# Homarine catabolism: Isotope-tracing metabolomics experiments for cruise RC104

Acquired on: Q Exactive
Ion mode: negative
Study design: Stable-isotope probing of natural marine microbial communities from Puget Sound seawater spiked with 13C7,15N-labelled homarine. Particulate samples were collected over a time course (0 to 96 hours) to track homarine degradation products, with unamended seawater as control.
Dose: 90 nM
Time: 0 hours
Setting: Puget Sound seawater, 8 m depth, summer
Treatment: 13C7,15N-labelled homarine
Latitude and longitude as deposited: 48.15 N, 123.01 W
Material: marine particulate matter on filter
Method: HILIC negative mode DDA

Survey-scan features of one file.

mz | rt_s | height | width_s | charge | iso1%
169.0609 | 1375 | 1.5e4 | 13 | - | -
199.1696 | 1375 | 1.4e4 | 25 | - | -
195.0515 | 1375 | 1.3e4 | 9 | - | -
143.0815 | 1376 | 1.4e4 | 15 | - | -
103.0288 | 1376 | 1.3e4 | 10 | - | -
120.9711 | 1378 | 8.0e4 | 363 | - | -
134.9847 | 1378 | 2.7e4 | 44 | - | -
134.9718 | 1378 | 2.6e4 | 23 | - | -
251.4225 | 1378 | 1.6e4 | 10 | - | -
143.0702 | 1378 | 1.4e4 | 7 | - | -
251.9206 | 1379 | 2.0e4 | 13 | - | -
169.0510 | 1379 | 1.9e4 | 11 | - | -
110.0363 | 1379 | 1.8e4 | 9 | - | -
242.1044 | 1379 | 1.7e4 | 10 | - | -
61.0080 | 1379 | 1.5e4 | 27 | - | -
154.9800 | 1379 | 1.4e4 | 24 | - | -
205.0724 | 1380 | 4.7e4 | 15 | - | -
136.0393 | 1381 | 1.6e4 | 10 | - | -
242.4234 | 1383 | 2.0e4 | 12 | - | -
170.0463 | 1383 | 1.8e4 | 6 | - | -
132.0385 | 1383 | 1.8e4 | 59 | - | -
188.0458 | 1383 | 1.7e4 | 9 | - | -
109.0758 | 1384 | 2.7e4 | 29 | - | -
195.0879 | 1384 | 2.0e4 | 20 | - | -
215.9931 | 1384 | 1.5e4 | 15 | - | -
61.0363 | 1385 | 2.9e4 | 10 | - | -
176.0650 | 1385 | 2.6e4 | 27 | - | -
122.0541 | 1385 | 1.6e4 | 20 | - | -
212.1324 | 1386 | 3.0e4 | 25 | - | -
190.9179 | 1387 | 2.8e4 | 50 | - | -
93.0193 | 1387 | 2.4e4 | 11 | - | -
270.0655 | 1389 | 3.1e4 | 45 | - | -
166.9513 | 1389 | 2.1e4 | 12 | - | -
61.0080 | 1389 | 1.3e4 | 10 | - | -
229.0839 | 1390 | 2.4e4 | 31 | - | -
250.9627 | 1390 | 2.1e4 | 36 | - | -
194.9693 | 1390 | 1.9e4 | 22 | - | -
106.0478 | 1391 | 2.1e4 | 24 | - | -
110.0363 | 1391 | 1.9e4 | 10 | - | -
169.0609 | 1391 | 1.8e4 | 6 | - | -
92.9586 | 1391 | 1.5e4 | 19 | - | -
319.3865 | 1391 | 1.4e4 | 12 | - | -
63.9994 | 1393 | 3.7e4 | 40 | - | -
160.0700 | 1393 | 2.5e4 | 23 | - | -
156.9385 | 1393 | 2.2e4 | 9 | - | -
74.9883 | 1393 | 1.3e4 | 17 | - | -
250.9219 | 1394 | 2.3e4 | 10 | - | -
106.0476 | 1395 | 2.6e4 | 7 | - | -
106.0285 | 1395 | 1.6e4 | 16 | - | -
165.0489 | 1395 | 1.5e4 | 10 | - | -
114.9850 | 1395 | 1.4e4 | 20 | - | -
123.7194 | 1395 | 1.4e4 | 6 | - | -
211.2790 | 1396 | 4.1e4 | 28 | - | -
208.9492 | 1396 | 4.1e4 | 32 | - | -
241.0838 | 1396 | 2.1e4 | 37 | - | -
212.1307 | 1397 | 3.5e4 | 16 | - | -
211.9119 | 1397 | 3.4e4 | 15 | - | -
137.0709 | 1397 | 2.8e4 | 16 | - | -
125.0537 | 1397 | 2.4e4 | 36 | - | -
261.9128 | 1397 | 2.3e4 | 35 | - | -
247.0834 | 1397 | 1.9e4 | 9 | - | -
250.0943 | 1397 | 1.9e4 | 11 | - | -
212.2369 | 1397 | 1.8e4 | 9 | - | -
186.0777 | 1398 | 8.1e4 | 70 | - | -
263.9115 | 1398 | 3.0e4 | 28 | - | -
168.9601 | 1398 | 2.6e4 | 42 | - | -
171.1381 | 1398 | 2.2e4 | 36 | - | -
92.9660 | 1398 | 2.1e4 | 76 | - | -
167.0646 | 1398 | 1.7e4 | 7 | - | -
158.0546 | 1398 | 1.6e4 | 10 | - | -
214.0726 | 1400 | 4.0e4 | 6 | - | -
134.9598 | 1400 | 3.9e4 | 27 | - | -
248.0786 | 1400 | 2.6e4 | 13 | - | -
94.9629 | 1401 | 6.2e4 | 72 | - | -
166.0534 | 1401 | 2.3e4 | 15 | - | -
208.0720 | 1401 | 2.0e4 | 9 | - | -
61.0205 | 1401 | 1.9e4 | 5 | - | -
172.0700 | 1401 | 1.8e4 | 6 | - | -
157.0608 | 1401 | 1.7e4 | 6 | - | -
116.9273 | 1402 | 5.5e4 | 57 | - | -
184.0620 | 1402 | 5.2e4 | 7 | - | -
142.0399 | 1402 | 4.6e4 | 17 | - | -
230.9543 | 1402 | 2.2e4 | 62 | - | -
188.0932 | 1402 | 2.0e4 | 12 | - | -
108.0077 | 1402 | 1.9e4 | 16 | - | -
186.0513 | 1402 | 1.9e4 | 11 | - | -
130.0497 | 1402 | 1.8e4 | 14 | - | -
216.0521 | 1402 | 1.7e4 | 14 | - | -
123.7196 | 1402 | 1.6e4 | 9 | - | -
222.9294 | 1403 | 3.5e4 | 51 | - | -
212.0175 | 1403 | 3.1e4 | 36 | - | -
117.0290 | 1403 | 2.5e4 | 8 | - | -
61.0039 | 1403 | 2.0e4 | 47 | - | -
137.0473 | 1403 | 1.7e4 | 11 | - | -
154.9800 | 1403 | 1.3e4 | 11 | - | -
61.0358 | 1404 | 4.8e4 | 12 | - | -
124.9980 | 1404 | 2.5e4 | 7 | - | -
242.0680 | 1404 | 2.4e4 | 11 | - | -
152.0819 | 1404 | 2.3e4 | 25 | - | -
61.0032 | 1404 | 2.1e4 | 33 | - | -
258.0993 | 1406 | 2.2e4 | 12 | - | -
107.0112 | 1406 | 1.9e4 | 7 | - | -
229.0726 | 1407 | 2.3e4 | 19 | - | -
80.0119 | 1407 | 2.2e4 | 12 | - | -
162.0492 | 1407 | 1.8e4 | 11 | - | -
116.0191 | 1408 | 3.2e4 | 11 | - | -
110.0363 | 1408 | 2.1e4 | 9 | - | -
100.0220 | 1408 | 2.1e4 | 17 | - | -
212.1315 | 1409 | 3.2e4 | 44 | - | -
131.0450 | 1409 | 2.2e4 | 18 | - | -
283.6311 | 1409 | 2.1e4 | 11 | - | -
108.0320 | 1409 | 1.9e4 | 14 | - | -
162.0775 | 1411 | 4.3e4 | 68 | - | -
210.0778 | 1411 | 3.6e4 | 26 | - | -
200.0934 | 1411 | 3.5e4 | 20 | - | -
106.0477 | 1411 | 3.4e4 | 17 | - | -
136.9783 | 1411 | 3.3e4 | 44 | - | -
170.0463 | 1411 | 3.1e4 | 27 | - | -
61.0256 | 1411 | 2.9e4 | 30 | - | -
231.0882 | 1411 | 2.9e4 | 32 | - | -
243.0996 | 1411 | 2.7e4 | 41 | - | -
167.0646 | 1411 | 2.3e4 | 9 | - | -
222.0626 | 1411 | 2.0e4 | 7 | - | -
173.0824 | 1412 | 6.7e4 | 83 | - | -
98.9655 | 1412 | 6.7e4 | 90 | - | -
169.0510 | 1412 | 3.6e4 | 29 | - | -
138.9133 | 1412 | 2.4e4 | 58 | - | -
230.9668 | 1412 | 2.4e4 | 13 | - | -
61.0360 | 1413 | 5.9e4 | 34 | - | -
156.0557 | 1413 | 4.0e4 | 44 | - | -
193.9724 | 1413 | 3.3e4 | 47 | - | -
141.0488 | 1413 | 2.4e4 | 12 | - | -
186.0412 | 1413 | 2.3e4 | 18 | - | -
168.9601 | 1413 | 1.8e4 | 11 | - | -
61.0172 | 1414 | 6.1e4 | 12 | - | -
129.0446 | 1414 | 2.4e4 | 10 | - | -
202.0616 | 1414 | 2.0e4 | 10 | - | -
158.0462 | 1415 | 6.0e4 | 19 | - | -
198.0778 | 1415 | 5.4e4 | 74 | - | -
180.9573 | 1415 | 5.2e4 | 6 | - | -
121.0588 | 1415 | 3.1e4 | 23 | - | -
150.0491 | 1415 | 2.9e4 | 19 | - | -
119.0431 | 1415 | 2.7e4 | 14 | - | -
215.0930 | 1415 | 2.3e4 | 30 | - | -
149.0709 | 1415 | 2.2e4 | 8 | - | -
246.0630 | 1415 | 2.2e4 | 11 | - | -
256.0838 | 1415 | 1.9e4 | 9 | - | -
191.0931 | 1416 | 5.7e4 | 44 | - | -
158.0713 | 1416 | 3.4e4 | 47 | - | -
124.0266 | 1416 | 2.4e4 | 21 | - | -
61.9980 | 1418 | 4.0e4 | 23 | - | -
164.9384 | 1418 | 3.6e4 | 35 | - | -
194.0676 | 1418 | 2.8e4 | 7 | - | -
85.9903 | 1418 | 2.3e4 | 5 | - | -
218.1043 | 1418 | 2.0e4 | 11 | - | -
107.0367 | 1420 | 6.4e4 | 43 | - | -
161.0823 | 1420 | 5.3e4 | 51 | - | -
131.0432 | 1420 | 3.1e4 | 43 | - | -
124.0585 | 1420 | 2.9e4 | 53 | - | -
75.0187 | 1420 | 2.8e4 | 11 | - | -
80.0125 | 1420 | 2.6e4 | 14 | - | -
250.0941 | 1420 | 2.3e4 | 10 | - | -
129.0658 | 1420 | 2.1e4 | 11 | - | -
139.0695 | 1420 | 2.1e4 | 7 | - | -
160.0619 | 1421 | 7.6e4 | 65 | - | -
106.0477 | 1421 | 5.0e4 | 15 | - | -
255.0997 | 1421 | 2.5e4 | 15 | - | -
257.0790 | 1421 | 2.5e4 | 16 | - | -
133.0589 | 1422 | 6.1e4 | 75 | - | -
214.0726 | 1422 | 5.6e4 | 24 | - | -
199.0619 | 1422 | 5.0e4 | 62 | - | -
129.0545 | 1422 | 4.0e4 | 29 | - | -
185.0824 | 1422 | 3.4e4 | 30 | - | -
243.0996 | 1423 | 3.8e4 | 8 | - | -
61.0258 | 1423 | 3.2e4 | 24 | - | -
259.0947 | 1423 | 3.0e4 | 11 | - | -
188.0651 | 1423 | 2.2e4 | 9 | - | -
146.0542 | 1424 | 5.3e4 | 53 | - | -
174.0413 | 1424 | 4.2e4 | 41 | - | -
111.0380 | 1424 | 3.8e4 | 35 | - | -
132.0304 | 1424 | 3.3e4 | 37 | - | -
148.0618 | 1424 | 3.3e4 | 28 | - | -
115.0024 | 1424 | 2.6e4 | 11 | - | -
93.0205 | 1426 | 3.6e4 | 9 | - | -
227.0571 | 1426 | 3.1e4 | 23 | - | -
151.0332 | 1426 | 3.0e4 | 40 | - | -
251.0783 | 1426 | 3.0e4 | 11 | - | -
105.0182 | 1426 | 3.0e4 | 14 | - | -
186.0513 | 1426 | 2.7e4 | 6 | - | -
121.9984 | 1426 | 2.4e4 | 7 | - | -
61.1154 | 1427 | 3.2e4 | 9 | - | -
149.0709 | 1427 | 2.9e4 | 12 | - | -
162.0492 | 1427 | 2.9e4 | 19 | - | -
183.0668 | 1427 | 2.8e4 | 45 | - | -
220.0721 | 1427 | 2.0e4 | 13 | - | -
141.9835 | 1428 | 3.9e4 | 29 | - | -
109.9983 | 1428 | 2.5e4 | 7 | - | -
61.0160 | 1429 | 6.9e4 | 8 | - | -
185.0461 | 1429 | 5.9e4 | 42 | - | -
139.0614 | 1429 | 5.5e4 | 26 | - | -
122.0711 | 1429 | 5.1e4 | 46 | - | -
164.0649 | 1429 | 4.4e4 | 50 | - | -
248.0786 | 1429 | 4.2e4 | 41 | - | -
202.0615 | 1429 | 3.8e4 | 15 | - | -
120.0317 | 1429 | 3.3e4 | 32 | - | -
155.0353 | 1429 | 3.2e4 | 41 | - | -
106.0286 | 1429 | 3.1e4 | 13 | - | -
179.0646 | 1429 | 3.1e4 | 9 | - | -
125.0457 | 1429 | 3.0e4 | 27 | - | -
152.0343 | 1429 | 2.7e4 | 16 | - | -
113.0231 | 1429 | 2.7e4 | 17 | - | -
106.0159 | 1430 | 6.5e4 | 19 | - | -
178.0725 | 1430 | 4.2e4 | 37 | - | -
106.0478 | 1430 | 4.1e4 | 20 | - | -
133.0144 | 1430 | 2.6e4 | 17 | - | -
111.9878 | 1431 | 5.4e4 | 33 | - | -
102.9874 | 1431 | 5.4e4 | 47 | - | -
235.0832 | 1431 | 5.2e4 | 42 | - | -
99.0074 | 1431 | 4.8e4 | 29 | - | -
93.0191 | 1431 | 4.3e4 | 23 | - | -
194.0676 | 1431 | 3.7e4 | 14 | - | -
181.0359 | 1431 | 3.6e4 | 9 | - | -
216.0522 | 1431 | 3.6e4 | 42 | - | -
241.0838 | 1431 | 3.4e4 | 16 | - | -
142.0134 | 1431 | 3.3e4 | 33 | - | -
154.0499 | 1431 | 3.2e4 | 9 | - | -
124.0222 | 1431 | 3.2e4 | 30 | - | -
147.0384 | 1431 | 2.7e4 | 22 | - | -
142.0399 | 1433 | 6.6e4 | 40 | - | -
143.0352 | 1433 | 6.1e4 | 39 | - | -
163.0251 | 1433 | 6.0e4 | 45 | - | -
117.0292 | 1433 | 5.4e4 | 21 | - | -
219.0518 | 1433 | 5.2e4 | 20 | - | -
197.0673 | 1433 | 4.6e4 | 37 | - | -
94.0115 | 1433 | 4.6e4 | 30 | - | -
204.0520 | 1433 | 4.3e4 | 39 | - | -
211.2790 | 1433 | 4.3e4 | 33 | - | -
174.0776 | 1433 | 4.1e4 | 55 | - | -
228.0695 | 1433 | 3.9e4 | 14 | - | -
162.0412 | 1433 | 3.8e4 | 34 | - | -
231.0882 | 1433 | 3.7e4 | 27 | - | -
141.0487 | 1433 | 3.6e4 | 7 | - | -
201.0411 | 1433 | 3.6e4 | 23 | - | -
167.0646 | 1433 | 3.1e4 | 27 | - | -
114.0548 | 1433 | 2.7e4 | 14 | - | -
108.0442 | 1434 | 8.0e4 | 41 | - | -
90.0183 | 1434 | 5.9e4 | 24 | - | -
131.9903 | 1434 | 5.8e4 | 45 | - | -
164.0568 | 1434 | 5.2e4 | 39 | - | -
97.0111 | 1434 | 5.0e4 | 18 | - | -
87.0268 | 1434 | 4.9e4 | 35 | - | -
183.0403 | 1434 | 4.4e4 | 26 | - | -
151.0695 | 1434 | 4.4e4 | 45 | - | -
112.0584 | 1434 | 4.1e4 | 10 | - | -
123.0664 | 1434 | 3.8e4 | 34 | - | -
118.0133 | 1434 | 3.6e4 | 19 | - | -
107.0602 | 1434 | 3.3e4 | 25 | - | -
141.0407 | 1434 | 3.2e4 | 13 | - | -
85.9903 | 1434 | 2.8e4 | 13 | - | -
110.0711 | 1434 | 2.7e4 | 21 | - | -
200.0671 | 1434 | 1.8e4 | 13 | - | -
109.0224 | 1435 | 5.0e4 | 48 | - | -
131.0449 | 1435 | 4.5e4 | 28 | - | -
140.0535 | 1435 | 4.0e4 | 23 | - | -
129.0909 | 1435 | 3.5e4 | 66 | - | -
163.0696 | 1435 | 3.4e4 | 32 | - | -
192.0883 | 1435 | 3.2e4 | 11 | - | -
275.0897 | 1435 | 2.6e4 | 14 | - | -
188.9536 | 1436 | 7.1e4 | 17 | - | -
184.0719 | 1436 | 4.8e4 | 14 | - | -
246.0993 | 1436 | 4.0e4 | 31 | - | -
181.0611 | 1436 | 3.8e4 | 38 | - | -
119.0476 | 1436 | 3.7e4 | 48 | - | -
79.0163 | 1436 | 3.6e4 | 13 | - | -
234.0628 | 1436 | 3.5e4 | 20 | - | -
250.0944 | 1436 | 2.5e4 | 6 | - | -
240.0888 | 1436 | 2.3e4 | 16 | - | -
146.0461 | 1437 | 5.2e4 | 25 | - | -
192.0518 | 1437 | 4.7e4 | 20 | - | -
103.0289 | 1437 | 3.8e4 | 42 | - | -
237.0625 | 1437 | 3.0e4 | 24 | - | -
151.0376 | 1437 | 2.8e4 | 32 | - | -
68.9969 | 1437 | 2.1e4 | 13 | - | -
161.0346 | 1438 | 5.0e4 | 19 | - | -
244.0836 | 1438 | 4.9e4 | 48 | - | -
121.0143 | 1438 | 3.6e4 | 36 | - | -
211.0831 | 1438 | 3.2e4 | 13 | - | -
126.0549 | 1438 | 3.1e4 | 25 | - | -
160.0142 | 1438 | 3.0e4 | 12 | - | -
125.0537 | 1439 | 4.1e4 | 30 | - | -
110.0364 | 1439 | 3.6e4 | 6 | - | -
113.0232 | 1439 | 2.3e4 | 5 | - | -
111.0268 | 1439 | 1.9e4 | 5 | - | -
106.0159 | 1441 | 6.7e4 | 12 | - | -
176.0820 | 1441 | 4.9e4 | 77 | - | -
198.9554 | 1441 | 4.5e4 | 23 | - | -
93.0195 | 1441 | 4.4e4 | 12 | - | -
208.0721 | 1441 | 4.4e4 | 36 | - | -
98.0428 | 1441 | 4.4e4 | 35 | - | -
173.9767 | 1441 | 4.1e4 | 19 | - | -
234.0992 | 1441 | 4.0e4 | 35 | - | -
82.0478 | 1441 | 3.4e4 | 47 | - | -
161.0539 | 1441 | 3.3e4 | 30 | - | -
211.0620 | 1441 | 3.2e4 | 49 | - | -
123.0317 | 1441 | 3.1e4 | 31 | - | -
155.0564 | 1441 | 3.0e4 | 24 | - | -
115.0218 | 1441 | 2.6e4 | 12 | - | -
184.0066 | 1442 | 4.4e4 | 42 | - | -
123.9855 | 1442 | 3.2e4 | 8 | - | -
204.0771 | 1442 | 3.2e4 | 53 | - | -
174.9735 | 1443 | 5.1e4 | 22 | - | -
124.0266 | 1443 | 3.3e4 | 22 | - | -
240.9458 | 1444 | 3.3e4 | 12 | - | -
173.0559 | 1444 | 2.1e4 | 9 | - | -
136.0392 | 1446 | 4.4e4 | 36 | - | -
67.0006 | 1446 | 3.9e4 | 23 | - | -
137.0474 | 1446 | 2.3e4 | 26 | - | -
304.9202 | 1447 | 5.7e4 | 22 | - | -
112.9843 | 1447 | 5.4e4 | 14 | - | -
280.9053 | 1447 | 4.2e4 | 15 | - | -
142.0499 | 1447 | 3.6e4 | 38 | - | -
152.0819 | 1447 | 3.3e4 | 38 | - | -
182.0273 | 1447 | 3.3e4 | 6 | - | -
144.0192 | 1448 | 6.9e4 | 41 | - | -
99.0065 | 1448 | 5.4e4 | 15 | - | -
203.0931 | 1448 | 4.1e4 | 49 | - | -
64.0054 | 1448 | 3.9e4 | 45 | - | -
216.0884 | 1449 | 8.7e4 | 97 | - | -
131.0448 | 1449 | 4.6e4 | 14 | - | -
225.0625 | 1449 | 4.3e4 | 9 | - | -
130.0498 | 1449 | 4.0e4 | 22 | - | -
109.9983 | 1449 | 3.4e4 | 9 | - | -
126.0548 | 1449 | 3.0e4 | 8 | - | -
123.0664 | 1450 | 3.8e4 | 7 | - | -
106.0478 | 1450 | 3.5e4 | 5 | - | -
128.0090 | 1451 | 5.8e4 | 14 | - | -
212.8744 | 1452 | 4.7e4 | 37 | - | -
124.9980 | 1452 | 4.4e4 | 38 | - | -
61.0030 | 1452 | 3.6e4 | 19 | - | -
61.0358 | 1453 | 7.2e4 | 16 | - | -
206.0565 | 1454 | 6.9e4 | 20 | - | -
239.9228 | 1454 | 6.0e4 | 25 | - | -
228.0885 | 1454 | 5.8e4 | 76 | - | -
165.0489 | 1454 | 5.5e4 | 35 | - | -
120.0272 | 1454 | 4.2e4 | 38 | - | -
114.0548 | 1454 | 3.8e4 | 12 | - | -
183.0515 | 1454 | 3.8e4 | 10 | - | -
206.0677 | 1456 | 6.1e4 | 51 | - | -
124.0585 | 1456 | 3.2e4 | 26 | - | -
112.0221 | 1457 | 5.6e4 | 24 | - | -
179.0453 | 1457 | 5.5e4 | 17 | - | -
71.0237 | 1457 | 5.2e4 | 11 | - | -
210.0513 | 1457 | 5.2e4 | 41 | - | -
142.0135 | 1457 | 4.0e4 | 11 | - | -
103.0024 | 1458 | 6.1e4 | 38 | - | -
181.0358 | 1458 | 4.0e4 | 22 | - | -
537.8193 | 1458 | 4.0e4 | 11 | - | -
61.0255 | 1458 | 3.9e4 | 17 | - | -
219.0882 | 1459 | 7.4e4 | 67 | - | -
218.0678 | 1459 | 7.1e4 | 10 | - | -
292.9054 | 1459 | 7.1e4 | 20 | - | -
83.0318 | 1459 | 6.9e4 | 10 | - | -
126.0378 | 1460 | 8.5e4 | 48 | - | -
89.0231 | 1460 | 8.4e4 | 42 | - | -
117.0446 | 1460 | 6.8e4 | 61 | - | -
174.0300 | 1460 | 6.5e4 | 52 | - | -
169.0245 | 1460 | 5.5e4 | 9 | - | -
259.9193 | 1461 | 7.0e4 | 23 | - | -
204.0883 | 1461 | 4.7e4 | 71 | - | -
223.0831 | 1462 | 6.1e4 | 54 | - | -
288.9198 | 1463 | 7.5e4 | 34 | - | -
270.9165 | 1463 | 7.0e4 | 8 | - | -
191.0930 | 1463 | 5.3e4 | 10 | - | -
114.0296 | 1464 | 8.7e4 | 10 | - | -
138.0186 | 1464 | 7.8e4 | 34 | - | -
313.9024 | 1464 | 7.4e4 | 20 | - | -
220.9500 | 1464 | 7.4e4 | 17 | - | -
104.0340 | 1464 | 7.1e4 | 30 | - | -
120.0272 | 1464 | 6.8e4 | 9 | - | -
135.0665 | 1464 | 6.8e4 | 26 | - | -
164.0819 | 1464 | 6.7e4 | 26 | - | -
119.0602 | 1464 | 4.9e4 | 67 | - | -
140.0342 | 1465 | 8.0e4 | 39 | - | -
176.0569 | 1465 | 7.6e4 | 31 | - | -
158.9553 | 1465 | 6.9e4 | 31 | - | -
215.0568 | 1465 | 5.3e4 | 38 | - | -
229.9505 | 1466 | 8.1e4 | 17 | - | -
180.9254 | 1466 | 7.5e4 | 6 | - | -
287.9231 | 1466 | 7.5e4 | 18 | - | -
345.8872 | 1466 | 6.6e4 | 26 | - | -
107.0112 | 1466 | 5.6e4 | 25 | - | -
92.0492 | 1467 | 7.8e4 | 65 | - | -
117.0446 | 1467 | 7.7e4 | 12 | - | -
112.0266 | 1467 | 7.4e4 | 30 | - | -
157.0246 | 1468 | 7.4e4 | 12 | - | -
95.0602 | 1468 | 7.3e4 | 38 | - | -
107.0367 | 1468 | 6.9e4 | 31 | - | -
121.0283 | 1468 | 6.5e4 | 34 | - | -
151.0332 | 1468 | 6.0e4 | 9 | - | -
186.0777 | 1468 | 5.5e4 | 14 | - | -
